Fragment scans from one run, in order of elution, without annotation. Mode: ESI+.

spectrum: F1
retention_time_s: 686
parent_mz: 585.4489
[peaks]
585.4468 | 100
529.3895 | 6
90.9760 | 4
END

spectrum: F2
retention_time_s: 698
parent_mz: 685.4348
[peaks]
685.4371 | 100
683.4680 | 4
END

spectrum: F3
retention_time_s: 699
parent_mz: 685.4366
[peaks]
685.4364 | 100
683.4513 | 1
END

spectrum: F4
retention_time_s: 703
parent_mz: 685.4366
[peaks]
685.4362 | 100
END

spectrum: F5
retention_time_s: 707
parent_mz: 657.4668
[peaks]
589.4796 | 100
590.4834 | 42
591.4897 | 12
90.9798 | 5
END

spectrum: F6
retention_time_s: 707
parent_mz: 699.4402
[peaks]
563.4641 | 100
564.4683 | 46
696.4669 | 30
696.8027 | 16
696.1340 | 14
697.1370 | 7
565.4740 | 6
END

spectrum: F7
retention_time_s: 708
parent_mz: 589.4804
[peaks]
589.4792 | 100
587.5479 | 37
310.3130 | 8
END

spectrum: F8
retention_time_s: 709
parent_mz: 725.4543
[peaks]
589.4816 | 100
590.4841 | 46
685.4352 | 22
686.4404 | 12
591.4846 | 8
90.9769 | 6
158.9637 | 3
END

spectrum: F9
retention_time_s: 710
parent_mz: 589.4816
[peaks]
589.4804 | 100
587.5556 | 21
310.3073 | 11
END

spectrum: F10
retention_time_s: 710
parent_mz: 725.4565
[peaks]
589.4802 | 100
590.4829 | 32
685.4354 | 22
686.4434 | 8
591.4862 | 7
90.9773 | 4
END

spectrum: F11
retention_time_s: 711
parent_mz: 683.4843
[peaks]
615.4968 | 100
616.5005 | 48
617.5005 | 9
90.9772 | 3
END

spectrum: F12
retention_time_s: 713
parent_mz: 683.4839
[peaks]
615.4965 | 100
616.5020 | 45
617.5014 | 8
90.9770 | 3
END

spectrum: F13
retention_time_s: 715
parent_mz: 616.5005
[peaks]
615.5798 | 100
615.4975 | 88
616.5870 | 41
616.5018 | 24
END

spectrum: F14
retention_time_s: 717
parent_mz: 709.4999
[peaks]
641.5128 | 100
642.5142 | 53
705.8013 | 11
706.1307 | 8
707.1656 | 7
643.5103 | 6
706.4793 | 5
706.8067 | 5
END

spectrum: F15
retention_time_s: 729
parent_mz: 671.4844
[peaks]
603.4971 | 100
604.5002 | 46
605.5022 | 11
90.9773 | 5
311.2935 | 3
END

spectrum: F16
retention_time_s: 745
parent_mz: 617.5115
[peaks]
617.5115 | 100
615.5826 | 67
477.9913 | 37
540.0066 | 21
END

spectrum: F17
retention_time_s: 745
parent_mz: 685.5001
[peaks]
617.5120 | 100
618.5141 | 49
619.5154 | 11
90.9753 | 5
END

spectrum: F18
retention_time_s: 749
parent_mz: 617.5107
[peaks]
617.5118 | 100
540.0096 | 9
475.9953 | 7
615.5736 | 5
477.9890 | 5
455.9933 | 4
558.0085 | 3
END

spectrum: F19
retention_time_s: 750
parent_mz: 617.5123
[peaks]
617.5114 | 100
540.0050 | 11
477.9855 | 8
558.0147 | 4
615.5759 | 4
455.9923 | 3
END

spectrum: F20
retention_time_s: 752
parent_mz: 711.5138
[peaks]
643.5278 | 100
644.5298 | 43
645.5348 | 12
327.2262 | 5
90.9775 | 3
END

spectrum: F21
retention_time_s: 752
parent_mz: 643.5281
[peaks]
643.5272 | 100
643.4324 | 4
END

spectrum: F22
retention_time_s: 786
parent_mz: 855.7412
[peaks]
855.7392 | 100
577.5264 | 8
599.5136 | 7
184.0737 | 6
226.9526 | 5
600.5032 | 5
551.5107 | 5
574.4863 | 5
578.5208 | 4
END

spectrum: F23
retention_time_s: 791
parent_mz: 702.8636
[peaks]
226.9507 | 100
158.9638 | 23
362.9261 | 14
90.9762 | 8
430.9128 | 8
294.9377 | 5
184.0731 | 3
227.9535 | 2
END

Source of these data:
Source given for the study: food metagenome
Instrument: maXis
Preparation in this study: Ethanol-water (19:1) extraction using FoodOmics protocol; sulfadimethoxine internal standard; C18 reverse-phase UHPLC; Bruker maXis Impact HD, ESI positive, MS and MS/MS.
This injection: material: ground meat; strain: conventional ground beef; extract: ethanol-water (19:1); method: C18 RP-UHPLC, positive ESI, maXis Impact
Dataset: Sytem wide MS class 2018 Food group 1 meat
